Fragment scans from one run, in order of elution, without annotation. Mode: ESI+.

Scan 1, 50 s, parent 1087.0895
<peaks>
> (91.053 54)
> (120.078 47)
> (166.087 176)
> (167.087 59)
> (188.069 60)
> (210.049 60)
> (253.096 58)
> (564.044 54)
> (593.172 57)
> (771.218 35)
> (922.011 999)
> (923.013 166)
> (924.010 69)
</peaks>

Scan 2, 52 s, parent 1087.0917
<peaks>
> (120.079 49)
> (166.085 126)
> (167.091 46)
> (189.065 57)
> (410.175 59)
> (579.526 53)
> (921.922 40)
> (922.008 999)
> (923.009 236)
</peaks>

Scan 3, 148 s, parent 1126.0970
<peaks>
> (60.957 43)
> (113.856 80)
> (118.064 72)
> (170.071 71)
> (180.217 105)
> (188.070 288)
> (189.074 87)
> (203.053 232)
> (205.095 999)
> (206.099 158)
> (207.101 69)
> (279.131 74)
> (301.108 117)
> (323.112 56)
> (418.136 90)
> (463.139 102)
> (480.161 75)
> (549.224 49)
> (589.040 56)
> (609.292 72)
> (628.155 38)
> (699.171 59)
> (703.235 46)
> (805.671 49)
> (892.431 74)
> (902.293 40)
> (903.296 56)
> (920.169 40)
> (922.011 276)
> (923.009 124)
> (943.973 83)
> (984.220 71)
> (994.242 60)
> (1016.524 59)
> (1024.163 60)
> (1099.573 62)
</peaks>

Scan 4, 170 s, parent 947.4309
<peaks>
> (125.069 116)
> (136.074 126)
> (188.893 112)
> (189.079 164)
> (219.960 139)
> (229.170 133)
> (244.066 114)
> (244.133 124)
> (285.175 154)
> (332.151 358)
> (338.130 124)
> (343.167 114)
> (345.135 126)
> (387.181 215)
> (406.199 112)
> (415.231 112)
> (457.175 135)
> (457.246 139)
> (460.533 112)
> (473.247 148)
> (521.255 148)
> (543.268 120)
> (553.227 158)
> (598.223 150)
> (603.295 289)
> (604.312 164)
> (679.340 139)
> (713.308 335)
> (731.322 413)
> (732.327 337)
> (784.333 114)
> (831.394 135)
> (912.413 133)
> (934.225 124)
> (943.410 120)
> (947.436 999)
</peaks>

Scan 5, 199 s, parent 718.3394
<peaks>
> (155.083 169)
> (229.156 183)
> (230.113 225)
> (244.127 277)
> (245.075 352)
> (245.112 152)
> (284.122 239)
> (342.130 164)
> (343.184 148)
> (344.155 140)
> (360.193 454)
> (418.750 160)
> (428.214 318)
> (457.155 189)
> (494.268 158)
> (497.263 144)
> (514.256 144)
> (558.174 256)
> (558.253 169)
> (570.279 175)
> (575.332 144)
> (581.296 221)
> (586.209 223)
> (590.778 164)
> (600.296 164)
> (609.332 162)
> (636.388 229)
> (637.326 165)
> (652.405 142)
> (660.807 250)
> (687.191 162)
> (714.362 204)
> (715.285 164)
> (715.364 254)
> (716.392 189)
> (718.338 999)
</peaks>

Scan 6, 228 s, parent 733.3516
<peaks>
> (101.072 234)
> (184.070 247)
> (185.054 358)
> (201.126 245)
> (217.134 232)
> (230.075 272)
> (230.113 287)
> (244.129 609)
> (244.167 464)
> (245.112 266)
> (261.158 219)
> (267.101 230)
> (276.134 312)
> (298.140 329)
> (340.128 367)
> (340.171 238)
> (341.179 276)
> (358.134 999)
> (359.120 500)
> (399.187 285)
> (428.213 247)
> (460.187 289)
> (478.199 392)
> (487.193 293)
> (488.175 234)
> (505.205 721)
> (506.192 236)
> (573.269 245)
> (590.292 329)
> (600.276 320)
> (618.289 640)
> (619.278 350)
> (620.281 221)
> (659.335 228)
> (730.356 870)
> (731.361 803)
</peaks>

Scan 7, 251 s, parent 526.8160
<peaks>
> (82.111 84)
> (86.095 91)
> (116.068 106)
> (120.082 101)
> (183.147 101)
> (185.130 118)
> (208.147 80)
> (215.137 79)
> (217.081 72)
> (229.153 999)
> (230.159 247)
> (239.187 90)
> (245.127 87)
> (269.152 72)
> (284.199 100)
> (288.118 74)
> (309.155 77)
> (312.703 73)
> (317.197 75)
> (319.190 77)
> (325.210 73)
> (327.695 75)
> (328.700 72)
> (339.711 90)
> (340.052 74)
> (356.208 146)
> (412.746 80)
> (425.211 119)
> (425.713 124)
> (426.209 75)
> (427.210 91)
> (441.761 98)
> (442.263 114)
> (469.760 75)
> (480.223 128)
> (523.339 87)
</peaks>

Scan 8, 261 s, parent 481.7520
<peaks>
> (115.089 102)
> (120.081 999)
> (121.086 233)
> (143.117 240)
> (171.115 155)
> (199.106 141)
> (206.084 97)
> (217.134 378)
> (217.170 91)
> (223.108 519)
> (224.104 100)
> (225.164 97)
> (227.101 475)
> (228.104 247)
> (229.160 99)
> (245.127 330)
> (255.835 99)
> (268.169 137)
> (271.141 102)
> (317.069 99)
> (326.169 522)
> (327.174 196)
> (337.220 160)
> (342.174 135)
> (356.157 127)
> (359.144 122)
> (374.179 111)
> (387.242 174)
> (397.205 128)
> (399.206 146)
> (415.229 100)
> (425.240 110)
> (441.241 140)
> (444.229 120)
> (471.222 346)
> (472.223 183)
</peaks>

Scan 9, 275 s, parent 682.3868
<peaks>
> (157.059 151)
> (173.127 289)
> (185.161 170)
> (215.139 232)
> (229.157 146)
> (230.113 645)
> (263.136 476)
> (264.132 153)
> (271.152 175)
> (296.197 294)
> (327.184 146)
> (357.218 163)
> (360.192 999)
> (361.197 390)
> (382.702 146)
> (393.712 194)
> (395.287 160)
> (396.273 182)
> (423.225 167)
> (425.254 186)
> (450.339 158)
> (453.248 265)
> (454.248 253)
> (468.279 148)
> (498.858 198)
> (507.029 198)
> (541.273 244)
> (548.549 158)
> (550.912 158)
> (568.240 179)
> (629.307 153)
> (635.351 172)
> (636.353 184)
> (638.344 244)
> (653.366 289)
> (663.327 198)
</peaks>

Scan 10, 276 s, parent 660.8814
<peaks>
> (84.081 89)
> (97.056 96)
> (119.088 89)
> (136.074 101)
> (197.126 169)
> (199.108 116)
> (227.102 305)
> (229.116 153)
> (229.158 89)
> (230.115 138)
> (243.148 89)
> (246.122 107)
> (274.241 99)
> (296.194 266)
> (296.242 95)
> (316.161 95)
> (326.169 92)
> (337.232 88)
> (342.178 146)
> (344.182 999)
> (345.182 252)
> (346.177 131)
> (362.229 99)
> (395.262 302)
> (442.301 95)
> (456.263 103)
> (472.237 124)
> (496.853 95)
> (517.007 90)
> (549.187 101)
> (564.253 88)
> (583.318 209)
> (584.332 127)
> (585.130 93)
> (593.774 108)
> (602.813 217)
</peaks>

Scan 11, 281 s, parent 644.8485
<peaks>
> (96.893 68)
> (101.074 70)
> (173.128 88)
> (199.137 75)
> (213.160 79)
> (226.942 67)
> (227.050 70)
> (227.102 231)
> (228.098 74)
> (229.053 62)
> (229.120 120)
> (241.161 76)
> (244.125 86)
> (245.120 94)
> (275.150 67)
> (314.184 66)
> (318.168 69)
> (342.182 181)
> (344.181 999)
> (345.184 291)
> (361.194 88)
> (362.205 67)
> (408.230 102)
> (408.735 69)
> (439.395 65)
> (455.257 181)
> (458.190 66)
> (459.765 70)
> (472.239 75)
> (472.288 110)
> (555.324 83)
> (566.318 63)
> (583.326 775)
> (584.336 71)
> (621.300 67)
> (638.370 70)
</peaks>

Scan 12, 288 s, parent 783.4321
<peaks>
> (110.931 83)
> (200.140 200)
> (227.105 138)
> (228.112 85)
> (242.150 87)
> (247.126 90)
> (252.132 116)
> (254.153 86)
> (270.141 115)
> (326.171 132)
> (342.189 133)
> (344.183 999)
> (345.184 263)
> (355.159 114)
> (390.186 151)
> (405.217 129)
> (424.223 84)
> (433.780 83)
> (455.259 163)
> (456.271 84)
> (472.246 103)
> (472.289 154)
> (473.281 103)
> (483.246 141)
> (523.758 117)
> (544.788 84)
> (553.794 128)
> (566.296 88)
> (583.324 327)
> (584.330 232)
> (638.347 131)
> (638.382 109)
> (652.857 105)
> (661.855 144)
> (662.364 86)
> (697.646 95)
</peaks>

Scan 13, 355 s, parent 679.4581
<peaks>
> (115.038 98)
> (116.043 88)
> (169.017 91)
> (202.040 73)
> (218.952 86)
> (249.902 84)
> (260.197 93)
> (277.212 82)
> (296.967 100)
> (316.949 98)
> (345.928 100)
> (346.009 134)
> (348.988 89)
> (367.015 70)
> (390.802 63)
> (398.995 107)
> (401.971 73)
> (407.209 61)
> (415.093 88)
> (419.231 82)
> (428.937 93)
> (437.186 73)
> (439.196 84)
> (453.390 70)
> (474.922 73)
> (495.091 91)
> (497.048 70)
> (501.988 70)
> (509.001 84)
> (520.071 68)
> (533.094 105)
> (534.982 93)
> (544.385 89)
> (589.793 89)
> (673.472 104)
> (679.458 999)
</peaks>

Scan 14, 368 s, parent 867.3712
<peaks>
> (129.055 32)
> (144.983 47)
> (151.009 36)
> (176.030 44)
> (293.991 32)
> (318.934 44)
> (322.991 34)
> (339.337 33)
> (358.022 39)
> (380.205 32)
> (396.929 32)
> (403.132 33)
> (428.373 34)
> (437.191 106)
> (448.093 32)
> (448.922 36)
> (453.166 999)
> (454.169 308)
> (455.168 199)
> (456.165 37)
> (467.126 33)
> (477.021 39)
> (482.822 37)
> (557.247 34)
> (583.034 36)
> (610.190 43)
> (680.864 39)
> (717.088 39)
> (765.045 36)
> (770.140 32)
> (775.035 44)
> (775.478 39)
> (779.058 35)
> (799.212 33)
> (817.217 48)
> (865.264 43)
</peaks>

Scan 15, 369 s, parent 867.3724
<peaks>
> (203.804 31)
> (235.012 44)
> (297.858 39)
> (300.106 33)
> (343.337 36)
> (344.280 34)
> (352.910 34)
> (361.899 42)
> (371.120 28)
> (400.951 40)
> (404.418 43)
> (419.410 36)
> (428.504 28)
> (437.195 113)
> (438.191 55)
> (439.191 36)
> (443.886 35)
> (453.166 999)
> (454.170 365)
> (454.232 29)
> (455.165 82)
> (455.241 34)
> (456.328 29)
> (456.935 38)
> (460.836 37)
> (474.480 46)
> (526.906 29)
> (547.543 33)
> (615.954 35)
> (646.841 30)
> (700.118 29)
> (732.942 29)
> (750.026 42)
> (826.998 38)
> (842.990 36)
> (850.516 40)
</peaks>

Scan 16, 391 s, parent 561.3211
<peaks>
> (55.940 107)
> (104.048 118)
> (140.047 104)
> (148.010 100)
> (189.068 118)
> (201.961 140)
> (217.036 115)
> (229.146 120)
> (256.122 113)
> (276.971 91)
> (297.070 84)
> (304.767 67)
> (323.159 129)
> (349.000 158)
> (352.895 71)
> (366.201 135)
> (371.113 107)
> (376.139 169)
> (393.093 102)
> (393.192 118)
> (395.185 144)
> (403.140 113)
> (409.194 104)
> (412.066 98)
> (419.989 107)
> (422.420 135)
> (430.087 131)
> (451.205 95)
> (457.284 80)
> (471.200 84)
> (473.269 67)
> (489.212 84)
> (515.320 180)
> (516.329 78)
> (551.267 82)
> (561.324 999)
</peaks>

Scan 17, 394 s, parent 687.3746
<peaks>
> (82.949 154)
> (170.032 124)
> (293.007 112)
> (300.024 86)
> (318.136 84)
> (323.162 109)
> (335.156 103)
> (335.163 92)
> (349.918 88)
> (353.166 421)
> (393.128 88)
> (409.190 999)
> (410.190 519)
> (410.244 88)
> (411.187 99)
> (411.219 84)
> (416.074 88)
> (433.275 86)
> (439.104 124)
> (464.942 114)
> (472.150 86)
> (483.211 86)
> (487.148 88)
> (508.956 84)
> (511.111 120)
> (524.246 95)
> (539.434 97)
> (546.498 99)
> (549.489 132)
> (558.093 92)
> (595.339 93)
> (600.999 95)
> (654.011 92)
> (684.303 82)
> (685.317 101)
> (685.413 105)
</peaks>

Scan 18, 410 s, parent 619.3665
<peaks>
> (87.045 78)
> (112.990 119)
> (132.982 72)
> (149.015 117)
> (149.045 100)
> (161.000 84)
> (169.028 125)
> (175.035 103)
> (204.037 94)
> (204.131 82)
> (224.974 90)
> (247.104 121)
> (256.896 59)
> (269.998 57)
> (290.169 113)
> (299.112 109)
> (300.930 80)
> (332.231 96)
> (334.870 64)
> (366.992 129)
> (385.972 80)
> (391.027 100)
> (391.062 94)
> (437.121 92)
> (462.896 101)
> (497.953 72)
> (501.152 72)
> (521.146 78)
> (533.343 94)
> (552.084 78)
> (573.375 158)
> (574.363 80)
> (575.371 101)
> (602.340 98)
> (617.485 70)
> (619.368 999)
</peaks>

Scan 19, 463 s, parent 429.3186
<peaks>
> (125.935 105)
> (129.102 91)
> (135.081 43)
> (164.925 53)
> (199.009 64)
> (200.971 93)
> (202.117 114)
> (225.152 64)
> (231.010 78)
> (231.082 85)
> (231.905 103)
> (233.120 100)
> (254.042 64)
> (282.276 110)
> (292.344 98)
> (295.195 82)
> (296.330 78)
> (304.142 48)
> (304.188 43)
> (316.928 82)
> (324.210 61)
> (324.321 100)
> (337.195 93)
> (337.381 82)
> (341.215 80)
> (349.141 66)
> (359.208 82)
> (383.737 41)
> (385.180 66)
> (406.876 84)
> (412.275 80)
> (429.316 999)
</peaks>

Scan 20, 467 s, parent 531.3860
<peaks>
> (120.983 116)
> (131.005 90)
> (163.044 111)
> (170.899 160)
> (245.139 105)
> (247.085 109)
> (256.874 70)
> (260.984 92)
> (271.971 129)
> (276.187 83)
> (277.974 77)
> (299.942 122)
> (300.138 81)
> (324.880 135)
> (340.313 103)
> (343.982 107)
> (348.844 79)
> (357.940 96)
> (365.197 109)
> (369.235 109)
> (370.834 94)
> (378.046 74)
> (399.322 72)
> (411.872 72)
> (413.209 74)
> (418.214 70)
> (434.986 83)
> (443.988 114)
> (446.349 149)
> (458.812 98)
> (472.271 107)
> (480.445 146)
> (484.734 122)
> (499.333 85)
> (514.344 72)
> (531.383 999)
</peaks>

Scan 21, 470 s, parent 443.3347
<peaks>
> (102.094 119)
> (164.051 93)
> (175.053 157)
> (178.120 97)
> (182.125 102)
> (208.971 95)
> (212.970 97)
> (216.068 114)
> (226.931 85)
> (236.866 78)
> (237.815 64)
> (278.077 95)
> (283.262 129)
> (312.197 76)
> (340.173 59)
> (340.319 171)
> (341.337 97)
> (342.325 91)
> (343.220 61)
> (412.231 63)
> (441.006 87)
> (441.240 68)
> (443.333 999)
</peaks>

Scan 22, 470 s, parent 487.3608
<peaks>
> (120.084 73)
> (148.034 98)
> (166.092 51)
> (176.071 84)
> (181.045 47)
> (183.146 91)
> (200.166 63)
> (210.984 59)
> (228.969 65)
> (229.077 54)
> (240.915 55)
> (242.907 55)
> (247.138 58)
> (275.118 51)
> (282.874 66)
> (283.276 80)
> (305.170 43)
> (331.206 49)
> (334.151 56)
> (373.115 45)
> (429.218 52)
> (469.463 33)
> (485.355 54)
> (487.358 999)
</peaks>

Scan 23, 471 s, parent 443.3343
<peaks>
> (50.901 152)
> (102.088 118)
> (108.081 116)
> (151.156 116)
> (163.118 120)
> (175.035 99)
> (181.123 152)
> (181.948 112)
> (185.978 137)
> (209.143 112)
> (228.899 53)
> (241.227 59)
> (243.120 97)
> (249.045 101)
> (269.198 65)
> (283.260 207)
> (284.264 163)
> (284.957 82)
> (288.721 76)
> (291.070 120)
> (307.985 82)
> (314.932 76)
> (333.885 108)
> (340.322 180)
> (341.320 106)
> (343.171 78)
> (385.254 97)
> (399.243 93)
> (415.065 49)
> (441.415 85)
> (441.507 93)
> (443.335 999)
</peaks>

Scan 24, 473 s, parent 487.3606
<peaks>
> (91.055 125)
> (140.071 149)
> (160.030 75)
> (164.923 99)
> (174.877 80)
> (194.020 82)
> (202.974 69)
> (204.796 62)
> (209.111 82)
> (211.056 80)
> (216.904 101)
> (239.886 62)
> (242.281 129)
> (304.892 84)
> (325.837 90)
> (344.912 69)
> (360.437 58)
> (361.204 75)
> (376.231 67)
> (395.177 77)
> (408.924 71)
> (451.272 54)
> (459.340 84)
> (468.206 82)
> (487.364 999)
</peaks>

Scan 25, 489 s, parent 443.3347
<peaks>
> (96.089 153)
> (123.120 137)
> (136.077 130)
> (166.974 117)
> (175.032 149)
> (176.065 158)
> (181.048 112)
> (188.061 126)
> (200.146 133)
> (226.150 75)
> (264.040 94)
> (279.016 121)
> (280.089 110)
> (283.895 119)
> (286.836 91)
> (288.934 78)
> (295.223 71)
> (313.093 142)
> (353.220 85)
> (372.060 107)
> (385.188 110)
> (399.230 57)
> (424.404 85)
> (441.282 82)
> (441.353 123)
> (443.332 999)
</peaks>

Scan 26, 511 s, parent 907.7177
<peaks>
> (124.088 103)
> (157.126 105)
> (175.035 135)
> (216.164 120)
> (233.171 103)
> (242.282 183)
> (243.285 88)
> (303.803 116)
> (313.237 88)
> (321.218 105)
> (338.247 103)
> (353.261 141)
> (362.936 99)
> (369.827 114)
> (385.184 99)
> (392.932 130)
> (400.132 93)
> (465.351 999)
> (465.429 126)
> (466.268 107)
> (466.355 414)
> (466.427 111)
> (467.349 120)
> (469.110 107)
> (509.454 116)
> (519.247 107)
> (551.342 97)
> (560.331 90)
> (574.994 97)
> (645.306 147)
> (649.535 107)
> (679.412 95)
> (736.085 90)
> (738.487 107)
> (763.156 97)
> (903.047 93)
</peaks>

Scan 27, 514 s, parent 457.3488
<peaks>
> (157.119 93)
> (160.911 100)
> (183.137 76)
> (241.196 90)
> (249.114 80)
> (278.319 110)
> (279.085 63)
> (295.219 85)
> (314.953 54)
> (343.120 42)
> (347.171 69)
> (347.334 90)
> (365.056 85)
> (411.307 68)
> (413.249 76)
> (414.373 73)
> (419.231 73)
> (435.890 47)
> (436.401 41)
> (437.373 90)
> (457.347 999)
</peaks>

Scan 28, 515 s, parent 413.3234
<peaks>
> (77.038 95)
> (109.100 79)
> (119.088 105)
> (120.079 104)
> (126.055 82)
> (153.051 67)
> (155.885 65)
> (182.095 40)
> (233.111 114)
> (279.963 74)
> (282.820 90)
> (301.137 60)
> (306.164 93)
> (341.244 79)
> (344.343 51)
> (357.838 40)
> (361.272 86)
> (381.323 109)
> (401.055 86)
> (405.118 53)
> (413.320 999)
</peaks>

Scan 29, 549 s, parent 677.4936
<peaks>
> (117.091 96)
> (135.007 82)
> (137.054 96)
> (176.138 93)
> (183.135 79)
> (190.893 79)
> (200.121 96)
> (292.228 74)
> (308.746 103)
> (313.195 76)
> (318.799 76)
> (371.174 77)
> (417.296 103)
> (465.860 90)
> (535.470 84)
> (536.464 85)
> (551.325 212)
> (551.383 89)
> (552.330 82)
> (565.466 84)
> (577.509 90)
> (588.587 93)
> (595.004 81)
> (607.388 397)
> (608.389 201)
> (616.048 77)
> (618.013 100)
> (641.453 89)
> (657.442 74)
> (659.937 74)
> (663.451 999)
> (663.513 122)
> (663.585 76)
> (664.448 150)
> (665.463 131)
> (675.444 85)
</peaks>

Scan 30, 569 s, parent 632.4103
<peaks>
> (87.045 162)
> (124.092 186)
> (145.091 150)
> (177.066 165)
> (199.008 165)
> (211.097 345)
> (224.098 156)
> (226.958 159)
> (235.131 177)
> (242.838 168)
> (249.108 180)
> (249.152 162)
> (251.088 174)
> (253.105 156)
> (262.143 156)
> (264.131 156)
> (285.810 165)
> (288.174 150)
> (290.128 171)
> (293.081 180)
> (293.179 165)
> (329.161 159)
> (446.715 162)
> (460.266 264)
> (461.267 165)
> (463.225 183)
> (465.705 153)
> (516.327 150)
> (516.410 186)
> (519.255 174)
> (542.054 216)
> (572.395 261)
> (572.494 183)
> (573.393 186)
> (592.384 150)
> (632.413 999)
</peaks>

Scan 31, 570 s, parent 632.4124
<peaks>
> (87.054 220)
> (99.042 191)
> (171.995 181)
> (175.129 149)
> (202.906 162)
> (203.126 278)
> (211.097 145)
> (244.125 149)
> (248.125 168)
> (266.138 145)
> (293.172 226)
> (294.182 175)
> (306.132 184)
> (313.086 155)
> (332.281 171)
> (334.118 142)
> (342.770 184)
> (343.013 155)
> (349.152 184)
> (356.080 155)
> (362.853 149)
> (371.094 191)
> (373.103 181)
> (430.070 207)
> (458.263 162)
> (465.375 181)
> (516.333 165)
> (517.322 155)
> (520.284 165)
> (548.330 145)
> (563.431 165)
> (573.308 162)
> (585.423 213)
> (617.337 184)
> (630.398 217)
> (632.408 999)
</peaks>

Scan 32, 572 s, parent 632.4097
<peaks>
> (90.979 209)
> (132.103 167)
> (151.036 150)
> (211.100 165)
> (217.139 188)
> (225.052 206)
> (228.036 153)
> (242.117 156)
> (246.111 170)
> (262.149 170)
> (281.141 194)
> (282.059 173)
> (282.279 182)
> (286.032 165)
> (287.005 176)
> (292.157 182)
> (299.062 247)
> (301.057 311)
> (301.210 191)
> (311.011 153)
> (311.151 188)
> (338.203 170)
> (356.067 306)
> (357.109 182)
> (360.026 179)
> (402.250 150)
> (407.153 470)
> (414.778 153)
> (417.154 167)
> (418.979 156)
> (465.311 247)
> (477.730 170)
> (570.405 159)
> (572.391 264)
> (572.561 182)
> (632.407 999)
</peaks>

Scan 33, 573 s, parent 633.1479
<peaks>
> (78.923 129)
> (87.044 140)
> (95.018 208)
> (107.967 119)
> (149.134 136)
> (166.104 143)
> (197.075 119)
> (202.151 175)
> (223.066 124)
> (225.063 119)
> (227.012 138)
> (267.141 129)
> (292.153 119)
> (294.172 133)
> (299.063 173)
> (300.078 117)
> (314.089 119)
> (317.186 122)
> (343.263 119)
> (345.237 129)
> (355.068 194)
> (356.068 143)
> (357.067 197)
> (374.106 213)
> (427.321 122)
> (429.114 154)
> (460.256 136)
> (461.259 147)
> (465.251 150)
> (465.380 126)
> (491.268 119)
> (520.275 119)
> (572.393 119)
> (630.397 194)
> (631.394 330)
> (633.150 999)
</peaks>

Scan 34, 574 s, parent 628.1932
<peaks>
> (65.991 172)
> (158.964 199)
> (223.061 689)
> (224.067 143)
> (225.047 166)
> (269.975 196)
> (297.086 202)
> (308.147 210)
> (355.068 999)
> (356.070 289)
> (357.065 464)
> (357.128 172)
> (358.188 149)
> (369.315 161)
> (371.102 707)
> (371.247 169)
> (372.095 389)
> (373.092 266)
> (374.148 146)
> (375.075 190)
> (382.263 146)
> (416.259 166)
> (429.086 348)
> (445.112 391)
> (446.123 175)
> (456.324 146)
> (457.259 152)
> (475.287 184)
> (491.241 181)
> (566.327 164)
> (572.415 184)
> (610.505 158)
> (625.415 289)
> (625.469 161)
> (626.406 240)
> (626.543 219)
</peaks>

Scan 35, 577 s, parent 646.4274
<peaks>
> (96.128 73)
> (161.095 71)
> (163.024 73)
> (177.113 75)
> (212.126 73)
> (216.091 105)
> (217.100 76)
> (234.150 230)
> (237.107 72)
> (242.284 79)
> (253.751 82)
> (262.146 125)
> (280.153 251)
> (281.161 84)
> (282.166 101)
> (283.116 90)
> (295.030 73)
> (295.148 70)
> (316.223 73)
> (362.160 216)
> (364.183 78)
> (376.274 93)
> (413.257 71)
> (459.265 125)
> (462.327 71)
> (474.275 102)
> (489.375 100)
> (534.310 255)
> (534.385 102)
> (535.309 84)
> (586.404 256)
> (590.393 72)
> (612.663 78)
> (642.925 78)
> (644.405 111)
> (646.431 999)
</peaks>

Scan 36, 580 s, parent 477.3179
<peaks>
> (77.038 134)
> (90.860 106)
> (152.045 117)
> (153.051 160)
> (166.109 82)
> (171.068 78)
> (172.002 134)
> (182.194 74)
> (184.121 100)
> (208.181 78)
> (239.141 78)
> (253.064 74)
> (254.065 71)
> (272.206 138)
> (305.156 73)
> (306.905 113)
> (311.158 86)
> (311.294 180)
> (312.301 113)
> (350.163 82)
> (357.154 104)
> (359.924 113)
> (365.192 182)
> (367.196 233)
> (398.190 102)
> (417.300 93)
> (418.377 99)
> (419.308 140)
> (429.275 71)
> (430.289 89)
> (437.269 126)
> (438.288 117)
> (439.408 76)
> (462.528 115)
> (475.373 110)
> (477.316 999)
</peaks>

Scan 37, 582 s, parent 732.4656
<peaks>
> (88.045 135)
> (149.129 144)
> (164.119 147)
> (184.073 367)
> (197.078 137)
> (214.120 128)
> (233.181 128)
> (252.195 121)
> (260.157 121)
> (284.810 121)
> (306.170 310)
> (306.205 142)
> (307.169 144)
> (316.189 121)
> (324.187 147)
> (333.173 128)
> (365.201 151)
> (375.252 151)
> (387.849 182)
> (389.259 123)
> (451.242 130)
> (458.322 128)
> (472.845 142)
> (477.951 149)
> (589.529 249)
> (591.537 178)
> (672.448 168)
> (676.176 135)
> (685.389 166)
> (685.493 149)
> (686.442 163)
> (687.443 699)
> (688.448 173)
> (689.444 173)
> (730.460 128)
> (732.461 999)
</peaks>

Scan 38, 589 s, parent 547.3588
<peaks>
> (90.975 87)
> (103.065 74)
> (123.082 72)
> (134.030 81)
> (156.138 74)
> (156.939 78)
> (157.084 641)
> (158.022 53)
> (158.085 75)
> (159.087 105)
> (168.034 72)
> (189.015 141)
> (193.149 62)
> (205.189 78)
> (223.114 41)
> (251.142 107)
> (300.189 55)
> (301.141 375)
> (303.134 67)
> (319.154 75)
> (375.118 47)
> (375.330 68)
> (401.242 57)
> (412.312 51)
> (413.264 999)
> (414.268 486)
> (416.963 70)
> (417.223 51)
> (431.279 70)
> (502.443 61)
> (507.303 47)
> (508.521 77)
> (545.318 47)
> (545.360 53)
> (545.400 91)
> (545.545 47)
</peaks>

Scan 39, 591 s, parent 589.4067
<peaks>
> (84.872 55)
> (158.124 59)
> (161.156 56)
> (189.068 59)
> (190.125 61)
> (197.112 98)
> (198.941 61)
> (199.131 999)
> (200.133 246)
> (201.140 46)
> (264.157 52)
> (283.821 59)
> (286.133 45)
> (301.144 57)
> (302.139 59)
> (304.143 62)
> (309.323 57)
> (310.313 49)
> (327.336 45)
> (330.219 46)
> (358.654 54)
> (363.183 58)
> (387.141 45)
> (389.264 59)
> (412.720 47)
> (413.266 191)
> (413.301 51)
> (434.281 58)
> (447.441 69)
> (459.333 51)
> (497.280 114)
> (499.311 57)
> (536.354 46)
> (551.324 60)
> (586.631 47)
> (587.538 84)
</peaks>

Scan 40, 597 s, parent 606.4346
<peaks>
> (122.105 130)
> (184.917 143)
> (188.186 172)
> (189.156 157)
> (190.125 186)
> (200.123 166)
> (217.120 385)
> (226.949 137)
> (230.149 143)
> (235.131 367)
> (236.169 130)
> (258.147 291)
> (259.160 125)
> (263.169 134)
> (264.121 132)
> (276.160 999)
> (278.167 150)
> (294.173 157)
> (304.150 255)
> (304.212 141)
> (322.164 464)
> (323.176 190)
> (334.212 161)
> (336.177 282)
> (337.186 240)
> (364.168 311)
> (382.184 199)
> (433.246 168)
> (434.292 612)
> (435.294 271)
> (494.312 289)
> (517.676 170)
> (526.374 186)
> (603.406 166)
> (604.404 204)
> (606.434 556)
</peaks>

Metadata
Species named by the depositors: Homo sapiens
MS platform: maXis
Preparation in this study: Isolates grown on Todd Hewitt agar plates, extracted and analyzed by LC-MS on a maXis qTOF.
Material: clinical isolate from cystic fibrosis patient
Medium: Todd Hewitt agar
Dataset: CF Strains Todd Hewitt Agar
